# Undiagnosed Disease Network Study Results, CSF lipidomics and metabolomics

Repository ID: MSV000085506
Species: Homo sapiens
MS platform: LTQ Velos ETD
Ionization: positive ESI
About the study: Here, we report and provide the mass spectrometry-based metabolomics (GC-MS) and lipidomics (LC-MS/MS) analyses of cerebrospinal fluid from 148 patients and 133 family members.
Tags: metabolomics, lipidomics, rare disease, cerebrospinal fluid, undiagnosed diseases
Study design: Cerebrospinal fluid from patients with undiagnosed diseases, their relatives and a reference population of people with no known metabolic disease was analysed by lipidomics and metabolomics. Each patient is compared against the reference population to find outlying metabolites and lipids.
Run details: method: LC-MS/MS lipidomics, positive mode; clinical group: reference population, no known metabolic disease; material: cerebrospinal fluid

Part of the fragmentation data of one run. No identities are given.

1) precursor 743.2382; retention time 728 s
m/z (Th) | int
260.1749 | 27
295.8579 | 24
525.2699 | 26
617.5057 | 62
658.2447 | 32
683.4989 | 24
685.4926 | 100
686.5266 | 34
697.3718 | 22
707.6510 | 36
708.6747 | 27
725.4930 | 75
726.4757 | 34
734.5329 | 28

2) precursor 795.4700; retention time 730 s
m/z (Th) | int
127.0155 | 4
227.0680 | 11
245.0939 | 4
281.2466 | 5
311.2581 | 22
401.2077 | 9
437.2658 | 100
438.2682 | 1
527.2159 | 8
609.9229 | 1
611.4066 | 91
612.4154 | 3
632.8534 | 1
719.4003 | 2

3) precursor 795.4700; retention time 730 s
m/z (Th) | int
437.2133 | 17
611.3440 | 19
735.8304 | 1
737.3094 | 100

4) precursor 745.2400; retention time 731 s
m/z (Th) | int
281.2494 | 28
535.3145 | 37
618.6022 | 51
619.6737 | 18
660.4628 | 17
683.2289 | 28
685.2389 | 65
686.4080 | 35
701.7358 | 24
709.7696 | 21
726.6295 | 20
727.6353 | 100
728.5340 | 36
736.0930 | 17

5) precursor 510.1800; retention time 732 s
m/z (Th) | int
163.0604 | 2
237.0791 | 100
238.0797 | 35
239.0758 | 77
311.0979 | 2
313.0959 | 4

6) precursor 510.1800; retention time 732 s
m/z (Th) | int
237.0848 | 13
238.0554 | 6
239.0615 | 13
313.1779 | 1
459.3943 | 1
461.0747 | 100
461.7132 | 3

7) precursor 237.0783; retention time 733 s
m/z (Th) | int
104.1372 | 100
107.0972 | 3
109.1234 | 11
170.1657 | 4
171.0412 | 2
172.0959 | 5
173.1829 | 5
176.2132 | 7
178.9865 | 3
201.2456 | 10
205.1634 | 3
218.2541 | 3
219.2154 | 96
220.0705 | 9

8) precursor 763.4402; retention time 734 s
m/z (Th) | int
92.8575 | 4
115.0670 | 5
138.9898 | 4
148.1815 | 4
150.0228 | 5
184.0780 | 5
231.0680 | 5
271.8359 | 4
333.9513 | 5
344.8724 | 5
405.2406 | 8
449.8366 | 4
576.1918 | 4
763.4355 | 100

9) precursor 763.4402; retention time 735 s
m/z (Th) | int
627.2239 | 2
636.5101 | 3
678.2854 | 4
679.0777 | 2
702.9201 | 3
703.5732 | 4
704.7362 | 3
705.4566 | 17
707.4109 | 3
719.4336 | 2
727.1688 | 3
745.4565 | 6
746.6270 | 4
763.4422 | 100

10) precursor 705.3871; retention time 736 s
m/z (Th) | int
112.9997 | 2
165.0311 | 6
189.0310 | 1
195.0417 | 100
196.0451 | 14
211.2058 | 1
245.0938 | 4
383.0659 | 2
405.2399 | 99
406.2435 | 66
439.1282 | 60
440.1316 | 30
495.1910 | 33
496.1940 | 24

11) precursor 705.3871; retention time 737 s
m/z (Th) | int
195.0677 | 1
405.2471 | 100
406.0823 | 26
439.0837 | 1
495.1529 | 17
496.1307 | 5
649.2877 | 16
650.2670 | 7

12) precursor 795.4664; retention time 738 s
m/z (Th) | int
127.0150 | 13
162.0250 | 4
201.1086 | 4
227.0675 | 26
245.0936 | 12
281.2462 | 15
311.2573 | 51
316.9465 | 3
401.2076 | 14
437.2656 | 100
527.2122 | 6
611.4070 | 92
622.2203 | 4
685.3065 | 4

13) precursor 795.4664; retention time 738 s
m/z (Th) | int
437.2417 | 14
611.4301 | 15
737.3225 | 100

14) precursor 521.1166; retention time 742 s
m/z (Th) | int
207.0129 | 8
209.1209 | 1
223.0591 | 54
225.0002 | 4
237.2375 | 1
281.0045 | 100
283.0009 | 1
297.0128 | 37
298.9870 | 47
461.0440 | 2
489.1772 | 3
503.0423 | 54
504.4010 | 5
505.1932 | 4

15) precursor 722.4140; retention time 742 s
m/z (Th) | int
133.0425 | 17
133.0856 | 100
177.8625 | 19
184.0747 | 25
194.1215 | 17
247.2051 | 51
291.2317 | 67
323.9601 | 17
325.7020 | 17
496.8542 | 19
648.8668 | 18
656.0981 | 17

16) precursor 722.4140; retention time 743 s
m/z (Th) | int
617.3602 | 3
636.9137 | 7
638.0034 | 4
661.4733 | 5
662.3793 | 5
663.2484 | 5
664.4264 | 5
665.0502 | 5
678.4202 | 3
685.8895 | 2
686.8685 | 3
703.5892 | 2
704.6260 | 15
705.4611 | 100

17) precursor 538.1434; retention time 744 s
m/z (Th) | int
281.3027 | 4
283.1014 | 3
311.2946 | 2
452.9349 | 3
477.4322 | 2
478.3063 | 4
479.2721 | 4
480.2946 | 5
481.2888 | 2
502.2896 | 4
505.0542 | 2
519.6049 | 5
521.0028 | 100
521.6357 | 8

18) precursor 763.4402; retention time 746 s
m/z (Th) | int
553.2919 | 11
647.1940 | 11
678.1818 | 21
679.1545 | 19
701.0925 | 8
703.3115 | 13
705.4337 | 100
706.3987 | 10
718.8995 | 14
719.8040 | 10
727.3514 | 36
728.5047 | 11
745.6277 | 32
746.4927 | 15

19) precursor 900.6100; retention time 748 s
m/z (Th) | int
541.3559 | 5
542.3701 | 58
841.6301 | 14
842.5064 | 100

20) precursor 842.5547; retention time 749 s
m/z (Th) | int
189.0309 | 5
190.0373 | 2
212.2475 | 10
241.0626 | 2
241.2518 | 2
242.0691 | 1
242.2581 | 35
245.0935 | 13
246.0997 | 11
302.1617 | 2
401.2077 | 5
402.2147 | 26
541.4018 | 3
542.4064 | 100

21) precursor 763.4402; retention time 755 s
m/z (Th) | int
160.9253 | 3
186.9999 | 4
195.0415 | 22
229.2832 | 3
326.9928 | 3
373.8119 | 3
376.7818 | 3
405.2399 | 100
439.1277 | 28
465.9933 | 3
495.1902 | 42
679.6204 | 4
705.3910 | 8
763.4333 | 11

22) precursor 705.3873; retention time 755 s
m/z (Th) | int
405.2470 | 100
405.9207 | 2
439.1318 | 1
495.1623 | 18
649.3359 | 17

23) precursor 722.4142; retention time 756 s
m/z (Th) | int
106.9933 | 6
121.9134 | 6
129.8949 | 5
133.0866 | 17
195.0416 | 48
291.2313 | 12
299.1949 | 6
405.2399 | 100
439.1278 | 42
495.1918 | 39
548.6635 | 6

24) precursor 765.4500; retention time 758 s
m/z (Th) | int
90.0168 | 14
139.1260 | 18
405.2389 | 32
406.2436 | 57
440.1373 | 40
443.2076 | 18
444.2873 | 16
496.1950 | 86
497.1983 | 16
515.3630 | 19
567.4080 | 18
579.6934 | 16
638.6068 | 100
639.5980 | 23

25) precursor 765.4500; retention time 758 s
m/z (Th) | int
405.2933 | 2
440.1859 | 3
496.2444 | 7
497.2756 | 4
638.6208 | 55
639.7012 | 32
680.1999 | 3
705.3712 | 12
706.4175 | 73
707.4029 | 100
708.3375 | 4
709.5970 | 2
729.4531 | 1
747.4996 | 4

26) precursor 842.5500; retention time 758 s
m/z (Th) | int
212.2475 | 4
241.2525 | 2
242.2580 | 19
245.0935 | 5
246.0996 | 3
302.1614 | 1
401.2077 | 2
402.2147 | 12
541.4020 | 4
542.4064 | 100
702.3611 | 1

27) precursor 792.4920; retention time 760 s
m/z (Th) | int
405.3432 | 1
674.2973 | 2
705.3549 | 100
706.9708 | 6
732.3115 | 3
733.3339 | 1
734.3943 | 6
735.2122 | 2
748.5549 | 2
756.3488 | 3
762.3789 | 2
773.8424 | 2
774.5007 | 7
775.5416 | 2

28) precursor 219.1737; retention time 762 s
m/z (Th) | int
109.1098 | 5
121.1636 | 11
123.1265 | 10
131.1161 | 6
135.1216 | 23
141.0484 | 3
149.1525 | 6
159.0211 | 42
160.0201 | 12
162.0471 | 1
163.2030 | 100
175.0659 | 4
201.1767 | 38
203.1333 | 7

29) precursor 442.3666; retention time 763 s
m/z (Th) | int
120.1419 | 6
122.0600 | 13
174.1494 | 7
287.2112 | 5
309.2795 | 7
314.8994 | 5
357.1470 | 100
358.1455 | 8
382.2610 | 9
384.6724 | 5
385.1783 | 29
392.7321 | 6

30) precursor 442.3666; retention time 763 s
m/z (Th) | int
309.3505 | 10
313.1438 | 13
330.2587 | 17
357.0645 | 100
358.0198 | 26
369.3114 | 22
382.1147 | 48
383.0191 | 28
384.0575 | 20
385.1438 | 44
399.2527 | 11
424.0872 | 36
425.2567 | 38
433.7612 | 34

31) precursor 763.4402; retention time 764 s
m/z (Th) | int
153.9038 | 7
159.0365 | 7
195.0416 | 19
205.0724 | 6
220.0396 | 6
317.0305 | 6
405.2397 | 81
439.1290 | 22
495.1908 | 44
548.4177 | 6
637.6058 | 10
711.5322 | 6
746.0710 | 7
763.4376 | 100

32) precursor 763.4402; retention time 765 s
m/z (Th) | int
405.2847 | 2
463.4103 | 1
496.3114 | 1
509.3098 | 2
581.4540 | 2
636.6658 | 1
637.6082 | 6
677.9973 | 3
703.2349 | 2
704.7785 | 9
705.4186 | 100
706.1409 | 3
726.8589 | 1
745.6216 | 2

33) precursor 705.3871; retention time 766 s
m/z (Th) | int
165.0310 | 4
195.0415 | 73
211.2045 | 1
245.0933 | 3
383.0663 | 2
405.2394 | 100
439.1278 | 53
495.1904 | 35
579.3798 | 2
705.3809 | 2

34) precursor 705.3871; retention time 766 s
m/z (Th) | int
405.2376 | 100
439.1491 | 2
495.1609 | 17
579.4344 | 4
647.1944 | 1
649.2997 | 17

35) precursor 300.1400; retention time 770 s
m/z (Th) | int
81.0006 | 6
165.8752 | 5
168.0829 | 9
200.1192 | 13
214.0627 | 6
240.2371 | 11
240.9832 | 11
242.1095 | 18
256.2768 | 13
257.2732 | 6
264.2278 | 9
282.2933 | 34
283.2275 | 100
285.2609 | 5

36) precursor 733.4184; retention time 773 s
m/z (Th) | int
147.1168 | 2
179.0467 | 2
181.0259 | 12
195.0416 | 2
209.0571 | 2
283.1092 | 4
313.1196 | 24
369.1823 | 25
383.0655 | 2
419.2556 | 24
439.1280 | 65
495.1906 | 64
551.3497 | 4
607.4114 | 100

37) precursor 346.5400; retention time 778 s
m/z (Th) | int
258.7370 | 16
262.2604 | 14
278.1742 | 18
285.9450 | 35
286.8747 | 29
287.9896 | 17
289.2894 | 17
301.1755 | 17
304.9500 | 20
310.0983 | 19
311.1161 | 35
323.2014 | 13
328.2333 | 100
329.2523 | 50

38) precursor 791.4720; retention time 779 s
m/z (Th) | int
374.3981 | 22
490.9128 | 25
537.2346 | 28
538.3396 | 45
675.3953 | 33
706.0278 | 68
707.0134 | 31
731.2397 | 54
733.4820 | 100
755.1540 | 29
755.8107 | 29
759.6628 | 25
773.5088 | 54
774.5620 | 89

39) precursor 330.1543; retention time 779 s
m/z (Th) | int
145.1042 | 12
186.0579 | 21
258.0976 | 2
330.1549 | 100

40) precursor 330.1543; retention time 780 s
m/z (Th) | int
101.0406 | 14
145.0450 | 19
185.9750 | 100
207.1381 | 50
229.1493 | 18
256.2707 | 26
258.1806 | 15
268.3025 | 60
269.3317 | 22
270.1798 | 90
270.9915 | 16
272.1131 | 19
312.2234 | 62
313.2120 | 35

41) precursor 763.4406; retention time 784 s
m/z (Th) | int
120.1277 | 2
195.0715 | 2
257.9181 | 2
272.2613 | 2
313.1192 | 5
369.1790 | 6
391.2207 | 3
439.1281 | 34
495.1903 | 66
579.3813 | 100
597.1976 | 2
624.2638 | 2
705.3887 | 13
763.4379 | 15

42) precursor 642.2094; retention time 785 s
m/z (Th) | int
149.0443 | 5
207.0328 | 3
221.0853 | 4
223.0628 | 12
237.0790 | 52
266.9984 | 17
281.0508 | 33
285.0095 | 16
299.0616 | 10
341.0171 | 23
355.0697 | 100
359.0283 | 7
371.1021 | 5
429.0899 | 5

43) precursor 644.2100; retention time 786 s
m/z (Th) | int
223.0728 | 6
225.0519 | 5
355.0478 | 11
356.0499 | 5
357.0030 | 16
371.0435 | 15
372.1179 | 11
373.0736 | 27
445.1890 | 5
446.1154 | 6
447.0954 | 19
579.0942 | 7
595.0028 | 100
609.1248 | 18

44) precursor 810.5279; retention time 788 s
m/z (Th) | int
182.0322 | 4
314.1260 | 7
322.2242 | 14
369.1823 | 10
370.1886 | 11
454.3185 | 3
509.3767 | 5
510.3803 | 100
558.2120 | 17
614.2745 | 45
615.2805 | 3
670.3380 | 32
671.3433 | 3
754.4664 | 3

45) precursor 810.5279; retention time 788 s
m/z (Th) | int
509.6166 | 10
510.3551 | 100
511.1073 | 2
614.2423 | 8
670.3181 | 24
671.3115 | 2
754.4368 | 31

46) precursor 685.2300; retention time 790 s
m/z (Th) | int
429.1636 | 31
439.4864 | 53
440.3724 | 22
456.3321 | 32
457.3401 | 76
467.4175 | 42
591.5204 | 50
596.1954 | 21
600.4487 | 23
629.4583 | 100
657.1054 | 71
667.5193 | 48
668.9067 | 39
670.6893 | 23

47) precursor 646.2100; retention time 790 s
m/z (Th) | int
225.0327 | 6
357.1234 | 16
358.1155 | 7
359.1169 | 9
372.0553 | 5
373.1855 | 22
374.1454 | 12
375.1545 | 14
447.0860 | 9
448.0762 | 7
449.1244 | 14
596.1537 | 16
597.1186 | 100
611.1706 | 20

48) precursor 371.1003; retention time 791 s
m/z (Th) | int
149.0447 | 7
223.0643 | 1
239.1668 | 1
266.9988 | 100
268.9778 | 5
281.0508 | 14
283.0473 | 1
285.0093 | 96
299.0617 | 5
339.0368 | 6
355.0697 | 99

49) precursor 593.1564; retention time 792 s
m/z (Th) | int
221.0506 | 3
281.0526 | 3
355.0012 | 100
355.6708 | 3
371.0482 | 13
533.3316 | 1
534.4256 | 1
535.3233 | 1
575.3646 | 3
577.0292 | 10
584.6969 | 3

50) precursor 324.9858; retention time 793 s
m/z (Th) | int
114.0659 | 1
282.3153 | 1
309.9619 | 1
324.9858 | 100

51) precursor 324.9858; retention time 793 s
m/z (Th) | int
114.1304 | 18
123.1601 | 3
137.1244 | 4
147.1239 | 3
253.2726 | 4
265.0883 | 9
267.2271 | 3
268.2677 | 4
280.1747 | 3
282.3527 | 100
283.2356 | 5
289.3198 | 6
291.3620 | 4
307.2783 | 24

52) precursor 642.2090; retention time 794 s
m/z (Th) | int
90.9595 | 5
195.8561 | 6
221.0848 | 8
223.0636 | 15
237.0789 | 53
266.9977 | 16
281.0511 | 28
285.0083 | 15
299.0632 | 8
341.0186 | 16
355.0694 | 100
359.0295 | 7
403.0732 | 4
495.0150 | 5

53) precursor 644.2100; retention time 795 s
m/z (Th) | int
223.0890 | 5
355.0845 | 6
356.1119 | 9
357.1368 | 14
371.0758 | 11
372.0701 | 11
373.1161 | 25
445.0352 | 5
446.0830 | 3
447.0971 | 25
579.0567 | 5
593.1975 | 3
595.0195 | 100
609.0984 | 18

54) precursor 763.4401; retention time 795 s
m/z (Th) | int
142.9797 | 6
155.0495 | 6
313.1203 | 6
326.1969 | 6
369.1831 | 6
421.8256 | 6
439.1275 | 40
441.2338 | 9
495.1904 | 55
579.3805 | 100
691.5798 | 6
694.2772 | 7
705.3925 | 12
763.4380 | 92

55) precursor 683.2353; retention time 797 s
m/z (Th) | int
245.0875 | 8
301.1168 | 15
594.9185 | 15
596.0785 | 16
598.1254 | 11
620.0642 | 14
622.6476 | 12
623.5260 | 10
624.9205 | 29
627.3207 | 100
638.9765 | 10
639.9033 | 11
647.2050 | 19
665.6505 | 38

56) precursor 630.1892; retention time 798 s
m/z (Th) | int
149.0448 | 3
207.0322 | 9
223.0632 | 46
225.0422 | 8
266.9988 | 16
281.0508 | 36
285.0087 | 19
297.0807 | 3
299.0606 | 15
341.0169 | 10
355.0697 | 100
359.0281 | 3
371.1008 | 5
429.0872 | 2

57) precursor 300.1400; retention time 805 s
m/z (Th) | int
110.9377 | 6
168.1840 | 16
170.9822 | 12
172.0858 | 11
188.0210 | 13
214.7785 | 15
225.1009 | 13
237.1232 | 11
240.8054 | 47
242.9446 | 11
245.1945 | 14
258.3231 | 11
264.3166 | 14
283.2876 | 100

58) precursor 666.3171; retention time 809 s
m/z (Th) | int
463.0582 | 10
487.1205 | 13
505.1549 | 17
546.4737 | 15
547.1843 | 10
581.0968 | 12
606.3164 | 27
607.2064 | 13
608.3077 | 16
609.1774 | 11
631.4233 | 35
647.3444 | 10
648.4880 | 68
649.4128 | 100

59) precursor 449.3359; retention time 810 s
m/z (Th) | int
141.1343 | 32
147.0906 | 44
290.1908 | 42
291.2077 | 38
308.2477 | 21
309.2292 | 37
364.4422 | 22
413.1648 | 48
417.4982 | 76
430.7661 | 43
431.4074 | 81
432.3125 | 42
440.0577 | 25
449.3424 | 100

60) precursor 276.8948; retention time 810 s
m/z (Th) | int
91.0538 | 3
98.9750 | 1
115.0939 | 1
143.0886 | 1
171.1199 | 5
172.1225 | 1
221.1178 | 1
235.1692 | 6
276.8951 | 100

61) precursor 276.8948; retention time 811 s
m/z (Th) | int
133.1194 | 3
151.1588 | 3
171.2136 | 23
172.1578 | 7
195.1498 | 3
203.1827 | 3
217.2093 | 6
218.1295 | 100
219.1713 | 44
221.2176 | 4
231.1248 | 2
235.1935 | 50
241.1152 | 4
259.1558 | 20

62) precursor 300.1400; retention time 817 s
m/z (Th) | int
118.1368 | 7
182.0528 | 15
197.1963 | 9
199.1347 | 16
205.1693 | 6
209.9543 | 7
217.0398 | 9
240.0433 | 23
241.1485 | 11
243.2524 | 9
261.8036 | 13
264.0909 | 19
282.2447 | 52
283.1539 | 100

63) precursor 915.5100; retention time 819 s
m/z (Th) | int
425.3062 | 1
495.2604 | 2
511.2767 | 12
525.2119 | 49
824.1670 | 3
825.3613 | 100
879.3669 | 1
915.5104 | 2

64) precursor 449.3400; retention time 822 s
m/z (Th) | int
141.1048 | 33
142.0812 | 16
147.0445 | 87
148.0333 | 49
165.1711 | 16
195.1226 | 27
196.1368 | 21
290.1188 | 26
291.2271 | 43
363.9899 | 19
413.2063 | 17
415.9337 | 52
431.2221 | 100
432.4822 | 38

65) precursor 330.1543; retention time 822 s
m/z (Th) | int
145.1042 | 10
186.0578 | 16
258.0974 | 2
330.1548 | 100

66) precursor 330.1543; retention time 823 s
m/z (Th) | int
145.1513 | 29
186.0567 | 72
187.1003 | 17
207.1751 | 41
244.9358 | 14
256.2267 | 15
258.0733 | 16
268.2819 | 42
269.2874 | 23
270.2664 | 100
272.1790 | 27
311.3506 | 26
312.3046 | 71
313.2244 | 31

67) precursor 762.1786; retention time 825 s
m/z (Th) | int
623.0597 | 2
710.5021 | 4
711.1466 | 31
726.2020 | 13
727.1330 | 100
728.0872 | 1

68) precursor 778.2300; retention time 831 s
m/z (Th) | int
281.0653 | 10
357.0375 | 6
371.1389 | 8
372.2959 | 7
373.1026 | 7
429.0092 | 6
431.1758 | 12
445.1890 | 7
447.1343 | 10
503.0462 | 13
504.0392 | 12
505.0254 | 29
520.8374 | 11
742.9853 | 100

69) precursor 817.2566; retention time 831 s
m/z (Th) | int
264.9188 | 3
282.9256 | 100
429.3299 | 1
535.4134 | 30
547.1852 | 2
557.4009 | 25
575.4833 | 5
609.2135 | 2
655.4878 | 1
799.4914 | 2

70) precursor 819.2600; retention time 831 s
m/z (Th) | int
139.8680 | 3
171.1459 | 3
283.0186 | 100
284.0221 | 31
285.0220 | 17
320.6720 | 4
397.2678 | 3
422.7308 | 4
514.9643 | 4
535.4739 | 8
536.4766 | 15
537.4792 | 23

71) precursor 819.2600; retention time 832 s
m/z (Th) | int
282.9635 | 100
284.0056 | 24
285.0589 | 9
535.5888 | 6
536.5303 | 19
537.5200 | 5
557.4792 | 4
558.6734 | 23
559.5018 | 12
576.4743 | 4
610.7026 | 3
611.5821 | 3
734.0059 | 4
801.6001 | 4

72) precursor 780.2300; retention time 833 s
m/z (Th) | int
283.0135 | 9
357.1162 | 7
372.0543 | 7
373.1203 | 11
430.1044 | 6
431.1722 | 7
433.0754 | 6
447.1060 | 9
448.1017 | 7
505.1110 | 15
506.1090 | 10
507.1597 | 14
744.0106 | 14
745.0935 | 100

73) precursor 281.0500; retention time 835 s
m/z (Th) | int
109.0598 | 12
149.0620 | 22
150.9161 | 6
165.1529 | 13
166.0072 | 8
203.2092 | 8
206.0533 | 26
207.1240 | 100
222.9180 | 11
245.2218 | 10
249.9585 | 7
253.3048 | 13
263.2769 | 66
267.0965 | 10

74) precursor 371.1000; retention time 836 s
m/z (Th) | int
114.0914 | 2
133.0853 | 2
149.0447 | 8
174.1768 | 1
180.0027 | 1
266.9986 | 100
268.9785 | 4
281.0507 | 15
285.0092 | 90
299.0617 | 6
300.0617 | 2
308.0783 | 1
339.0396 | 3
355.0696 | 97

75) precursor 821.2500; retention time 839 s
m/z (Th) | int
282.2552 | 61
377.2859 | 73
537.6838 | 45
543.1841 | 38
552.3528 | 27
558.5222 | 56
575.4678 | 25
657.4702 | 39
725.8657 | 29
736.8384 | 34
762.8605 | 100
783.0452 | 44
785.2434 | 83
803.8558 | 100

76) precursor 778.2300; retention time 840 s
m/z (Th) | int
281.0646 | 11
355.1157 | 9
371.0987 | 13
373.1423 | 9
429.1429 | 9
431.0895 | 14
445.3256 | 9
447.1983 | 12
503.0387 | 15
504.1140 | 7
505.1152 | 29
521.0665 | 13
741.9829 | 18
743.0818 | 100

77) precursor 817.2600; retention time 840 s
m/z (Th) | int
264.9197 | 1
283.0225 | 100
429.2472 | 2
535.4926 | 30
547.3884 | 2
557.4882 | 28
575.3683 | 5
591.3019 | 2
609.2339 | 3
731.8391 | 2
736.7193 | 1
799.7747 | 4

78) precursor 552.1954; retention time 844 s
m/z (Th) | int
128.9422 | 5
221.0830 | 15
223.0635 | 52
237.0791 | 44
266.9977 | 14
281.0511 | 41
285.0094 | 14
299.0619 | 11
341.0188 | 14
355.0698 | 100
359.0300 | 8
371.1032 | 8
408.9984 | 5
507.6830 | 5

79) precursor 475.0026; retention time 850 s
m/z (Th) | int
223.1002 | 5
357.2370 | 8
411.9571 | 7
414.3172 | 13
415.1442 | 15
417.2793 | 20
418.2201 | 17
419.2141 | 17
433.7125 | 5
438.9364 | 8
456.4438 | 5
457.1795 | 46
458.8954 | 100
460.0250 | 44

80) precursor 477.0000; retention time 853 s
m/z (Th) | int
341.6572 | 10
357.0403 | 12
417.3288 | 19
419.3198 | 15
421.3695 | 8
432.3773 | 9
441.2699 | 9
444.2937 | 16
445.3649 | 12
458.3619 | 18
459.2594 | 100
460.1377 | 61
461.0381 | 36
461.9883 | 16

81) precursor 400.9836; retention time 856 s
m/z (Th) | int
199.1870 | 31
256.1796 | 31
299.1251 | 38
300.1998 | 95
301.2210 | 26
311.2041 | 51
324.8807 | 15
341.0291 | 54
343.0991 | 87
359.9099 | 18
382.2887 | 40
383.3306 | 100
385.9045 | 54
392.7851 | 21

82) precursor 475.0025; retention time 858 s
m/z (Th) | int
237.1194 | 19
415.3369 | 42
416.3629 | 23
417.1389 | 36
418.2272 | 32
419.2813 | 29
431.1988 | 17
439.2875 | 44
444.2940 | 24
456.4087 | 26
457.3810 | 100
458.2353 | 28
459.0924 | 72
460.0158 | 35

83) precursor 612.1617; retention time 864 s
m/z (Th) | int
90.1228 | 6
147.0655 | 7
149.0451 | 13
207.0324 | 10
223.0633 | 69
281.0508 | 83
285.0085 | 8
297.0816 | 8
299.0616 | 32
355.0696 | 100
400.9904 | 7
432.0463 | 6
454.9135 | 6
474.9959 | 7

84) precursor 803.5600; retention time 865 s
m/z (Th) | int
203.1201 | 7
204.2074 | 3
219.1495 | 100
220.1673 | 81
221.1706 | 19
505.2246 | 1
560.5994 | 1
561.3761 | 1
562.3434 | 3
674.3047 | 3
729.6714 | 4
730.5032 | 9
784.7380 | 8
786.3519 | 82

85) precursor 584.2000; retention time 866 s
m/z (Th) | int
163.0602 | 1
237.0791 | 100
238.0798 | 35
239.0759 | 55
311.0980 | 5
312.0987 | 3
313.0949 | 6

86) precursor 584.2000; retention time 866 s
m/z (Th) | int
237.0550 | 17
238.0395 | 6
239.0184 | 10
311.0799 | 1
313.0676 | 2
371.0596 | 2
372.0585 | 1
373.0547 | 4
533.3567 | 2
535.0598 | 100
535.7691 | 2

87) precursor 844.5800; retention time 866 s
m/z (Th) | int
502.5899 | 34
603.7495 | 36
625.3453 | 68
626.1574 | 85
627.2557 | 42
726.3491 | 26
759.1764 | 49
768.6191 | 26
783.9337 | 36
785.4798 | 35
786.6166 | 69
800.9264 | 85
808.4824 | 36
826.5408 | 100

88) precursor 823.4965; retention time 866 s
m/z (Th) | int
127.0154 | 14
184.0728 | 3
227.0681 | 22
245.0939 | 9
309.2781 | 9
339.2889 | 42
401.2087 | 18
465.2969 | 95
518.2974 | 3
527.2136 | 4
605.3140 | 3
639.4376 | 90
767.4412 | 7
823.4861 | 100

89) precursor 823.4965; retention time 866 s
m/z (Th) | int
465.2009 | 17
604.2357 | 2
605.2589 | 1
639.3821 | 18
765.3258 | 100
766.1941 | 3
767.4626 | 1

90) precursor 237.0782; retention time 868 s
m/z (Th) | int
104.0568 | 100
105.0953 | 19
111.1466 | 4
149.1544 | 7
159.1141 | 14
163.0254 | 4
171.1574 | 25
171.9481 | 5
174.8457 | 7
179.0526 | 8
193.0558 | 5
195.1036 | 11
218.1774 | 21
219.2177 | 41

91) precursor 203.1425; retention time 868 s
m/z (Th) | int
116.0986 | 11
121.1110 | 25
133.1787 | 9
142.0874 | 7
143.0631 | 22
145.0778 | 33
147.1460 | 20
149.9223 | 9
157.1347 | 8
161.0964 | 100
175.2046 | 100
185.2140 | 65
188.2300 | 59
192.9891 | 38
